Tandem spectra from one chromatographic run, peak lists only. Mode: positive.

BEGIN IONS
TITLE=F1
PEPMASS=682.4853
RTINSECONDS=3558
283.3482 34
299.3244 37
343.2927 38
411.3706 31
423.4300 36
535.6091 39
550.9057 36
562.7928 101
584.6152 31
590.1157 32
626.6523 40
650.4576 33
665.3784 999
666.0400 100
END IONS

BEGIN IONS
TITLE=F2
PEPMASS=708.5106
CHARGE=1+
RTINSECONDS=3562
184.0733 29
383.1217 20
439.2039 40
440.2053 47
495.2660 327
496.2687 713
551.3298 289
552.3321 999
607.3923 97
608.3946 534
664.4559 107
END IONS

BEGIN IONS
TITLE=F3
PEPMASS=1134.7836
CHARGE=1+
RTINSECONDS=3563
118.8351 401
158.8316 381
260.1674 420
264.2683 999
312.7139 432
354.1800 487
496.2331 528
540.2193 386
551.3033 544
557.7981 403
763.2563 405
846.1373 515
1001.2901 412
1021.8685 407
END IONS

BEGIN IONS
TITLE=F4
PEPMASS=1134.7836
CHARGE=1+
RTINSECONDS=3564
264.2100 25
612.7822 39
630.6816 582
648.6678 114
792.7247 82
810.8446 48
954.7914 181
972.6703 230
1116.8704 999
1117.5979 38
END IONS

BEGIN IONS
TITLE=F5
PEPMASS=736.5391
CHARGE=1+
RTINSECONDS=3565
124.9997 41
184.0734 999
185.0769 254
186.0776 100
294.3152 78
295.3184 104
296.3222 31
END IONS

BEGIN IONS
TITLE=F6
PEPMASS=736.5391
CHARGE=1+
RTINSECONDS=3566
184.0482 999
185.0311 211
186.0463 56
294.3595 145
663.6003 322
END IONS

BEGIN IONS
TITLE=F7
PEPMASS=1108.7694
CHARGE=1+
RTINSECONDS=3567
264.2104 45
586.6208 43
604.6504 693
605.3900 21
622.7104 99
766.7526 94
784.7183 60
928.8056 151
946.7150 201
1090.8490 999
END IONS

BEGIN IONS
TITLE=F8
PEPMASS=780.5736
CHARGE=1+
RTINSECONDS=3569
364.3275 61
365.3275 66
387.3502 220
388.3666 421
389.3623 241
391.3708 63
392.3649 774
393.3636 999
394.3522 475
419.4274 60
639.6968 503
721.6279 122
761.6505 92
762.6954 308
END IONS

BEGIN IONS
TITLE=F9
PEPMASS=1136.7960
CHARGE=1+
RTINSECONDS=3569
613.9057 46
630.7905 183
631.7632 237
632.7342 254
649.8356 45
650.8285 58
794.9099 42
812.9739 27
956.1557 62
956.9324 116
974.0434 37
974.9841 119
1117.0548 28
1118.9374 999
END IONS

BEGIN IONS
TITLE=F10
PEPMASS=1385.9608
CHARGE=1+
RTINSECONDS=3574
725.6458 126
760.6615 207
809.8810 412
833.7056 88
900.8169 93
948.5109 98
968.9336 272
1021.0541 999
1022.1198 266
1184.1421 618
1184.7698 244
1326.6022 139
1367.5321 147
1368.2245 212
END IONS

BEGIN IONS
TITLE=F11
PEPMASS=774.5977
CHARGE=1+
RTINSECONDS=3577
184.0390 999
184.8407 21
414.3473 61
481.3448 31
633.6583 164
651.6627 69
731.6085 859
END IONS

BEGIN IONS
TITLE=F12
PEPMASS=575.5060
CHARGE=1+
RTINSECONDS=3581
135.0433 200
149.0877 136
219.1883 202
237.2242 810
247.2574 184
264.2667 202
265.2703 999
293.2732 127
311.2691 177
321.3616 218
339.3547 468
501.5528 301
556.6914 306
557.6584 336
END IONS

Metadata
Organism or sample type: Homo sapiens
MS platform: LTQ Orbitrap Velos
Run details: method: lipidomics LC-MS/MS, positive mode, HSS T3, LTQ Orbitrap Velos; time: 36 h; material: primary lung fibroblasts; treatment: icMERS-CoV infection
Data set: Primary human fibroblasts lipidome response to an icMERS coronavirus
